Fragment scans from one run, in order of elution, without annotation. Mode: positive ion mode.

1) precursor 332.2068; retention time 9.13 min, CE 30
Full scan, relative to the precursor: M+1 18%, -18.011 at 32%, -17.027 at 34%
52.8811 58
58.9393 69
169.0856 100

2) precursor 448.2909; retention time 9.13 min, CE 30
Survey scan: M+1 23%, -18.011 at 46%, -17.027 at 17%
60.0649 50
64.9890 61
88.1118 100
243.0724 55
373.1668 52

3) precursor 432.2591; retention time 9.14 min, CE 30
71.9401 100
88.1116 91
95.8537 89
175.8821 91

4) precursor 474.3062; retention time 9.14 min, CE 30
52.4956 85
52.4994 85
56.1676 88
66.0561 85
101.1573 75
118.4240 82
246.7268 87
248.5547 79
390.5794 100
421.8430 98

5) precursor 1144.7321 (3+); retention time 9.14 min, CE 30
255.2053 26
261.6234 27
290.7740 31
1073.6792 36
1144.7283 100

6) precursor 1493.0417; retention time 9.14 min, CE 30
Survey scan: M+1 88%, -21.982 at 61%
153.9406 7
184.0728 100
209.1533 8
258.7936 9
266.0420 8
310.2358 8

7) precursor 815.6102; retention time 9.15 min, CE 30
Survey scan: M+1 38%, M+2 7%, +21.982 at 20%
86.0964 13
146.9817 24
184.0733 100
185.0779 9
216.1230 5
610.4956 5
632.4699 12
633.4896 22
756.4713 4
757.4717 5

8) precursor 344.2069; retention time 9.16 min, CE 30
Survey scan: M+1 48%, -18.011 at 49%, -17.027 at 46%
88.1120 100
89.7345 65
101.2084 57
118.0889 59
285.4387 61

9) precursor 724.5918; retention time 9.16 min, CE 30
184.1694 24
299.2571 10
302.1975 14
303.2043 9
313.2763 10
340.3209 58
341.3236 46
583.4709 22
624.4994 24
724.5939 100

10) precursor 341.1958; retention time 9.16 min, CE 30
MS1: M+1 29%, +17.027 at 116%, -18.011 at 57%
87.3769 88
95.5540 80
148.1366 79
165.2177 73
186.3968 73
226.0740 100
256.2415 76

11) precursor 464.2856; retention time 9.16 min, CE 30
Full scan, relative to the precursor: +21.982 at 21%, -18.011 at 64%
63.9486 100
75.0071 92
132.8915 89
144.0400 92

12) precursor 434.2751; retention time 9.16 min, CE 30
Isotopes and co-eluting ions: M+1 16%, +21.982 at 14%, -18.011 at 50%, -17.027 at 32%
59.5991 96
88.1124 100
98.4283 99
143.3148 92
167.7855 98
199.1637 89
246.4661 91

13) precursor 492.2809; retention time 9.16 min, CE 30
70.9486 93
123.0816 82
145.9155 100
198.8739 93

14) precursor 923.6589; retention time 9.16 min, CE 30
106.8453 19
146.1655 55
155.1181 66
172.1445 100
184.0729 92
313.1631 47
611.5114 20
643.0916 20

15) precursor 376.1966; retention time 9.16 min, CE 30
88.1121 100
99.0854 61
205.7609 60
210.2464 66
333.0108 65
340.9472 63

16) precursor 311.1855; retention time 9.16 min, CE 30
62.9819 97
208.9560 100
267.2581 94
291.7016 91

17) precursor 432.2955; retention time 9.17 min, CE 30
50.1490 61
61.6427 64
88.1121 100
105.5830 59
234.9404 60
340.7209 58

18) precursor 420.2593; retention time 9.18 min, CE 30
137.2449 74
167.2333 89
182.3366 81
400.7651 100

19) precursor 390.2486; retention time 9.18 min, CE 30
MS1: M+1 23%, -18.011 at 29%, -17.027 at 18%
57.0699 23
149.0233 100
167.0338 18
176.9394 11
181.1826 15

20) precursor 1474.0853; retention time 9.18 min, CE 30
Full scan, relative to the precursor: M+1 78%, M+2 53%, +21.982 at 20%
184.0732 100
185.0768 6
718.5367 2
719.5435 2
756.5479 4
757.5607 3

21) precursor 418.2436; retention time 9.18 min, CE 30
55.2223 82
62.4715 91
71.3464 79
79.8310 83
86.2643 100
220.1190 86
330.5588 75

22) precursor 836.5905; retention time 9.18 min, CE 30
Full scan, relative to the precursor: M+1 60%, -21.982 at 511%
170.0579 32
184.0730 53
237.2782 8
325.2732 36
609.4871 100
673.4480 9

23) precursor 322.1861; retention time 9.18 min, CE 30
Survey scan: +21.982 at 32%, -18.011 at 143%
57.0341 100
58.7740 96
85.3924 83
95.7956 95
100.7999 97
124.1706 97

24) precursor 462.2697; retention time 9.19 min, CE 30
88.0472 83
241.7460 100
342.0253 90
343.1541 99

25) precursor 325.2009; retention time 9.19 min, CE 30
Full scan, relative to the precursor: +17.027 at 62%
60.0626 100
111.8726 70
250.8721 91
278.1715 62

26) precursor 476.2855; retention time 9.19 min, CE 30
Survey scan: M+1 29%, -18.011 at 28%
55.0188 80
55.0492 92
110.0689 100
434.5089 83

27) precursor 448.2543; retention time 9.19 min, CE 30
76.3339 49
88.1120 100
106.9421 50
259.5636 54

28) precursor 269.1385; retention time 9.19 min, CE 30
50.0071 91
57.7033 91
61.4115 100
77.4230 87
251.2925 83

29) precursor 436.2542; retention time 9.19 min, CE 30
149.0232 100
157.1042 30
315.3231 32
381.0454 39

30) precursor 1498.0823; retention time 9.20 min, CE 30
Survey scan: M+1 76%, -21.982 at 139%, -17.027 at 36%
184.0732 100
185.0772 2
718.5421 3
780.5547 3

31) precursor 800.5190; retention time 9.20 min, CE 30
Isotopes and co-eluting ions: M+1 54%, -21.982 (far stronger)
184.0735 74
192.0402 36
320.7346 19
649.5363 21
800.5140 100

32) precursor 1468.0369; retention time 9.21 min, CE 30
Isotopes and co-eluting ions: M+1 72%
184.0732 100
332.0281 4
586.2116 5
1339.5669 5

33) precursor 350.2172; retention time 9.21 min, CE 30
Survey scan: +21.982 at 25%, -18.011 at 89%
65.6437 85
73.3901 82
172.7202 100
270.6805 85

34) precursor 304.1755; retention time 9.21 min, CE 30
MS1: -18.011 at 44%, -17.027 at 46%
53.1825 86
76.8897 100
85.7420 85
87.7423 82
101.3700 86
110.7438 88
173.0922 91
191.5997 97

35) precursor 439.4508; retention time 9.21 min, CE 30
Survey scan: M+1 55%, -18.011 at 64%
52.3071 100
60.5738 93
71.8024 91
142.5377 98

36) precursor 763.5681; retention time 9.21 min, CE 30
90.3360 60
139.7816 63
234.4360 58
396.0885 67
622.4970 100

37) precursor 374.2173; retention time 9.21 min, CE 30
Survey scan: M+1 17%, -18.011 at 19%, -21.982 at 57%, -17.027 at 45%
71.6300 94
74.0963 76
85.4395 69
88.1118 100
188.2466 83
199.4066 67
253.2448 72

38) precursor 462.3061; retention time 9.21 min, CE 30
56.1680 88
85.6159 95
85.9474 86
97.6844 91
125.0878 86
183.5720 96
193.3735 100

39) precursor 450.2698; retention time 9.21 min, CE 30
88.1123 100
128.9093 67
133.1310 69
142.8857 71
146.9865 76
363.7353 68

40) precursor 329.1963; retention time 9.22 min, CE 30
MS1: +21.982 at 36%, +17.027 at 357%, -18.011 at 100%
50.8773 100
63.6494 72
99.5952 94
205.3461 81

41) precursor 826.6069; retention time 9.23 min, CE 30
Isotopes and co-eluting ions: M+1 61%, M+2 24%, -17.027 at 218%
128.9586 3
184.0731 100
259.1512 3
692.9312 2
768.5579 3

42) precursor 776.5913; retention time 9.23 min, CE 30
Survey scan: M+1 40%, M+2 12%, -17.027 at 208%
87.9088 5
101.8701 4
184.0731 100
517.8021 4
635.1460 4
718.5436 9

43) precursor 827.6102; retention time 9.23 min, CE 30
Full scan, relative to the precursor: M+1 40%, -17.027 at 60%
122.1038 4
146.9817 45
155.9405 4
160.8767 5
184.0733 100
185.0772 13
623.5045 14
645.4868 82
769.4863 18

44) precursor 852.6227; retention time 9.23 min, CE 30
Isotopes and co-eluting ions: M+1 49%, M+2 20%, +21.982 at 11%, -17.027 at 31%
132.3736 6
149.4772 4
184.0732 100
197.8262 5
794.5718 7

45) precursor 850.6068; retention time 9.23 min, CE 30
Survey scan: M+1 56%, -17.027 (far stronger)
170.0587 32
184.0731 100
336.7499 12
369.0336 13
371.8947 11
623.5048 71
632.0126 15

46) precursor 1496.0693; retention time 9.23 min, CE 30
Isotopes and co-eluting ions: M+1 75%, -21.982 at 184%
184.0732 100
185.0770 3
212.3235 2
718.5395 9

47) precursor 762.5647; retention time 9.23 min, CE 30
81.0697 64
95.0852 48
169.8152 33
184.0728 64
337.2736 60
470.3107 39
621.4944 100

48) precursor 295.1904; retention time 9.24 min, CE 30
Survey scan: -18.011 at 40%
89.0266 100
113.9321 88
120.9033 85
177.9181 83
181.9626 81

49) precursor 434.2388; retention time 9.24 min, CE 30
60.1789 80
88.1118 100
114.3358 74
179.0859 76
315.8397 83

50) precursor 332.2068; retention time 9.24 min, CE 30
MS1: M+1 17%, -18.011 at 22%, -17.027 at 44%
52.4863 84
72.0613 72
115.2570 86
134.4589 83
169.0847 100
243.3274 83

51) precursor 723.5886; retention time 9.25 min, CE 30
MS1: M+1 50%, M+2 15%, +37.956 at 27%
120.0772 14
302.1970 17
340.3207 87
390.8960 14
481.5233 15
723.5906 100

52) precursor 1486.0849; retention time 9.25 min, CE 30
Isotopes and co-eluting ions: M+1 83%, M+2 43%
184.0731 100
185.0768 2
718.5367 4
730.5411 4
768.5558 4
950.1301 2

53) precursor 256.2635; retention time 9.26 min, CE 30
80.1947 15
91.6243 18
93.6062 18
98.4127 16
99.2404 15
133.1618 16
228.8191 19
233.7119 17
256.2635 100

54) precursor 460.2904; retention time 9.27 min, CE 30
51.3012 50
159.0651 100
202.1724 60

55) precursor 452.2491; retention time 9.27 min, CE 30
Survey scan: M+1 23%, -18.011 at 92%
52.9176 73
77.1015 79
87.0960 78
123.0813 100
123.0913 97
133.0853 84
211.1397 80
273.0314 75

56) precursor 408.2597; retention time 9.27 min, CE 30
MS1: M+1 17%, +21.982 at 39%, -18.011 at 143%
58.6101 99
59.7498 96
75.9751 100
94.6353 87
100.5587 85
205.0118 93
225.2724 86

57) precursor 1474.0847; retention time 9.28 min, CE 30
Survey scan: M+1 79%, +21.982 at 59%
178.9563 4
184.0733 100
269.9059 4
756.5509 10
953.0789 5

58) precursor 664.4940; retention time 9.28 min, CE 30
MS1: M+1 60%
113.7494 97
151.0670 91
295.0894 100
460.7235 99

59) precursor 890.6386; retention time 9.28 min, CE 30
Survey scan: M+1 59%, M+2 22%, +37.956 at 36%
104.0759 2
184.0523 5
184.0731 100
339.1911 3
832.5875 5

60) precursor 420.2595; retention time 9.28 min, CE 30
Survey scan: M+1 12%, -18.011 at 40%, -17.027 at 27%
54.4400 85
68.9719 97
110.4827 92
115.4295 100
222.5291 87
263.4099 88
272.8856 84
297.3314 83

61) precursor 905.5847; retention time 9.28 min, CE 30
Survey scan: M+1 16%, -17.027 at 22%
283.1351 79
341.3104 100
419.2988 69

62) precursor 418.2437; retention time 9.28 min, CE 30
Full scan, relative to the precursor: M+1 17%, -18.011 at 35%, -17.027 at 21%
58.9805 79
102.1283 100
109.1003 79
183.7760 75
206.2355 73

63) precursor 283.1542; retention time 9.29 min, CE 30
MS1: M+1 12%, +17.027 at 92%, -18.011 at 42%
68.5260 83
146.6535 100
180.6683 93
188.4826 82
214.6487 95

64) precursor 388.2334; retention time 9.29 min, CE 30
72.3308 55
88.1120 100
94.4022 57
160.9794 57
169.1755 57
379.5462 60

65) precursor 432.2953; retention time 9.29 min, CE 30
50.5475 58
63.7556 61
78.6951 63
88.1118 100
98.4361 52

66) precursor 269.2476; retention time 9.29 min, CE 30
50.6204 94
62.1422 98
94.6866 100
162.6445 95
184.0070 82
197.8770 89

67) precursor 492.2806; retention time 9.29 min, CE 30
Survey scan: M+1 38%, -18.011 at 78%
72.9998 58
95.0690 61
102.1272 100
225.9636 56
245.7940 67
247.2901 54

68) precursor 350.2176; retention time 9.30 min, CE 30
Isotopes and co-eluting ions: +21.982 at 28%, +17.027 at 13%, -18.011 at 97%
53.1639 100
59.0945 92
95.1080 98
126.7996 87
145.9963 93
187.6682 93

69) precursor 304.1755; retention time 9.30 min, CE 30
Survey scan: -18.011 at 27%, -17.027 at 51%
77.0929 100
186.8843 93
195.0059 97
242.0225 98

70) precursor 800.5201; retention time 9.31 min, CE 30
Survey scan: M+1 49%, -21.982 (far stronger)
85.6706 23
184.0734 100
218.6703 25
648.0129 30

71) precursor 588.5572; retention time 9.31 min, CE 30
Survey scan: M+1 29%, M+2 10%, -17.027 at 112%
73.0846 93
111.1161 100
171.0742 84
235.1204 100
292.1618 87
351.9836 94

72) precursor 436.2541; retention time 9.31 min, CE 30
53.9509 94
113.9844 87
125.0393 91
348.7943 100
360.9541 93

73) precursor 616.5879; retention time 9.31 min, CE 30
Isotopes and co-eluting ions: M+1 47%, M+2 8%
81.6355 97
100.6289 94
279.5175 100
490.0578 98
612.2509 99

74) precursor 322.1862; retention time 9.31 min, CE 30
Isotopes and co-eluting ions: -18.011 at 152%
70.9550 87
122.0672 85
152.4318 91
177.6758 83
195.2193 100
198.6388 88

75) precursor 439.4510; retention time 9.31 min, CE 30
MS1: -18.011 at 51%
51.5162 93
51.9532 92
55.7110 84
214.5351 100

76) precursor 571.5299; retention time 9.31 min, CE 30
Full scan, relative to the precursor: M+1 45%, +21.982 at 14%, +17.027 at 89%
73.4281 100
324.0377 98
337.1728 80
340.4550 78
372.0333 66

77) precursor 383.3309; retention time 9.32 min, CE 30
140.1588 14
162.7854 16
168.2600 16
217.2571 16
383.3325 100

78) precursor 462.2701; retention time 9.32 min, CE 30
51.0780 96
108.3772 93
119.4873 91
337.8791 100

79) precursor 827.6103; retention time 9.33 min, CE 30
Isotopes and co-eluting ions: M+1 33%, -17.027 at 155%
146.9815 54
184.0732 54
185.0773 4
214.0603 2
506.6701 3
612.9294 3
623.5073 12
645.4847 100
769.4736 20

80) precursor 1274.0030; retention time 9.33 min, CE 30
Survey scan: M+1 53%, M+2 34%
184.0733 100
295.4445 14
430.8401 11
1122.4948 16

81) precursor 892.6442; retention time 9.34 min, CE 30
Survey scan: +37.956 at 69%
184.0735 100
268.0379 30
733.2080 32
860.3713 34

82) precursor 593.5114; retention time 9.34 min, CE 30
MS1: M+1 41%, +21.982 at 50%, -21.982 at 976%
72.0266 9
108.9609 10
157.9259 11
593.5112 100

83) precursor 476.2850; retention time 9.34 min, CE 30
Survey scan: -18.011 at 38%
57.0667 100
89.9025 97
126.0030 92
247.9970 94
345.9081 87
436.4084 79

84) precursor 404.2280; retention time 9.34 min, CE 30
53.2732 75
73.0088 66
95.6725 71
103.2327 83
103.9059 85
236.5263 79
297.5667 100
385.9179 76

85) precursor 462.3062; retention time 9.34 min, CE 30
107.9388 81
221.0348 100
228.7366 87
252.1611 82

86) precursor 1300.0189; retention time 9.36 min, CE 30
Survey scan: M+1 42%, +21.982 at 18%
184.0726 100
390.9828 23
567.2969 20
653.5689 26
727.4719 22
967.1484 22

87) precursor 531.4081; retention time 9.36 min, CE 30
102.9128 51
105.0004 100
142.4064 46
292.2705 54

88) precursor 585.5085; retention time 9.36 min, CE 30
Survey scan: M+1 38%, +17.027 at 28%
83.0489 17
113.0594 100
173.0809 29
537.3973 17

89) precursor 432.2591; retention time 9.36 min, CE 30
88.1119 100
164.7189 91
206.9104 76

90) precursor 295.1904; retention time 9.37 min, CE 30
85.4807 91
109.8560 82
117.1756 90
118.0326 92
121.1018 100
175.7717 89

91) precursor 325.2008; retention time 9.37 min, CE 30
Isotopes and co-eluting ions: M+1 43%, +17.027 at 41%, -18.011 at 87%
65.8518 85
66.6226 85
79.9651 80
83.6143 82
123.0795 100
174.7275 90
251.8520 83

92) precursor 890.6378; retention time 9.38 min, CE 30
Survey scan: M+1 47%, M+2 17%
162.0682 4
184.0526 6
184.0732 100
469.4862 4
472.5314 3
763.4254 3
832.5974 6

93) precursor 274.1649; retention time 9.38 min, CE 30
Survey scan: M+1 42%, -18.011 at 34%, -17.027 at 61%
63.9882 51
113.0600 100
203.9532 62
239.1286 83

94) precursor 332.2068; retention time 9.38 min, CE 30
52.4970 96
81.3431 77
99.6761 82
159.7609 85
303.7932 100

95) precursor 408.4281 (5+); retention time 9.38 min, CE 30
160.0311 64
209.5605 57
357.0187 56
390.4187 100
408.4283 68
639.8887 56
654.4955 63
1151.8280 70

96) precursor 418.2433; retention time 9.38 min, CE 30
57.8281 86
67.8809 91
105.1497 100
109.3526 95
257.0623 99

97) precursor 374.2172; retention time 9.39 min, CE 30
96.9612 100
138.0419 89
174.9231 93
198.8432 99
281.2087 96

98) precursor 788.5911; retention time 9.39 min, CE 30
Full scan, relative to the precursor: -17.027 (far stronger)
144.1817 18
184.0737 100
190.2150 18
317.8916 19

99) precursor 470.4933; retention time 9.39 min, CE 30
56.1051 94
61.1512 97
63.3075 89
121.3897 87
129.1983 95
139.5410 95
139.5555 89
198.9406 92
239.0482 100

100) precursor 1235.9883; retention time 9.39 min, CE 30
184.0739 100
186.4865 32
212.3569 30
223.4329 25
422.9315 26
769.8635 37

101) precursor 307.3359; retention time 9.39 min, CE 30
98.9542 98
133.8850 100
214.7751 97
218.7852 99

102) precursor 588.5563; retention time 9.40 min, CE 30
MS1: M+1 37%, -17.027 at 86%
73.1265 82
78.8457 85
89.4098 100
94.7583 87
184.2442 87
214.3042 83
498.8377 100

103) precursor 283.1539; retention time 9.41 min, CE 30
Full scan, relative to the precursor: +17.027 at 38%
53.9981 87
60.0200 92
68.3059 100

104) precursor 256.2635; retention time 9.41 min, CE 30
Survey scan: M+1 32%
69.9807 20
111.0448 20
133.8466 19
154.1000 20
256.2639 100

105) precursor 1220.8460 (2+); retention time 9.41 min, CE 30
184.0734 100
272.9628 13
405.2262 13
497.2711 14
524.3107 21
624.1948 13
645.4923 26
646.4863 15
769.4741 16
828.5528 20

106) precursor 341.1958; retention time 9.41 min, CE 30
62.1136 97
71.2319 81
82.0709 99
97.7537 82
131.9001 81
288.9904 100

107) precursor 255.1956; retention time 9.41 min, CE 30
79.8740 100
97.5764 89
106.8005 88
121.6968 97
147.3300 94

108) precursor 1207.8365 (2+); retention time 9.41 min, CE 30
184.0732 100
241.0033 9
645.4832 10
828.5507 14

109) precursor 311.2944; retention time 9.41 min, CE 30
59.4767 86
61.0176 96
71.0103 98
82.9165 86
90.5386 100
131.3126 85
138.5051 93

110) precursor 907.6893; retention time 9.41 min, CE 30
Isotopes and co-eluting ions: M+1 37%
152.9428 46
180.3736 41
184.0729 100
223.1043 46

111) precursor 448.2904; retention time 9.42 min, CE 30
53.4312 84
54.3163 95
80.4720 97
96.9721 100
111.5864 90
247.8842 89
369.4462 84

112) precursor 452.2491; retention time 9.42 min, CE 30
84.9523 86
243.0059 100
285.3473 89
341.2900 86

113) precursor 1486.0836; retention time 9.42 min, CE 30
184.0734 100
185.0771 7
403.9054 5
476.2516 6

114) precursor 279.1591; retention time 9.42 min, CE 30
275.6162 100

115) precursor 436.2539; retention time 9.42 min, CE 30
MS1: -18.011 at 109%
125.0460 88
217.0613 95
283.3787 93
348.2451 100

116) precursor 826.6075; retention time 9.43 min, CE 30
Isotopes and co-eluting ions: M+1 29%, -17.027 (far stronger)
91.2616 5
177.1976 6
184.0732 100
258.6918 5
311.8663 5

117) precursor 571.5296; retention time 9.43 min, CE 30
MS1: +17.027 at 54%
64.8280 83
85.7169 78
89.0593 100
90.1356 86
110.6174 86
119.4957 85
170.3298 82
174.5837 86
292.8143 91
367.6632 86

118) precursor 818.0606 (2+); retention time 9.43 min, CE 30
184.0731 100
504.3435 2
524.3132 2
645.4826 5
646.4908 2
769.4784 3
806.5593 2
828.5588 4
829.5566 3

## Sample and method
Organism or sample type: Caenorhabditis elegans
Mass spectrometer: Thermo Orbitrap ID-X Tribrid
Study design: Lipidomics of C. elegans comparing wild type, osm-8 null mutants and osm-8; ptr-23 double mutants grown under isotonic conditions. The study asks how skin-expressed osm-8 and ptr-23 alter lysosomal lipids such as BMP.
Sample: method: positive mode lipidomics, C18; medium: NGM plates with OP50, 51 mM NaCl; genotype: wild type; time: day 1 adult; material: whole worms (day 1 adults)
Data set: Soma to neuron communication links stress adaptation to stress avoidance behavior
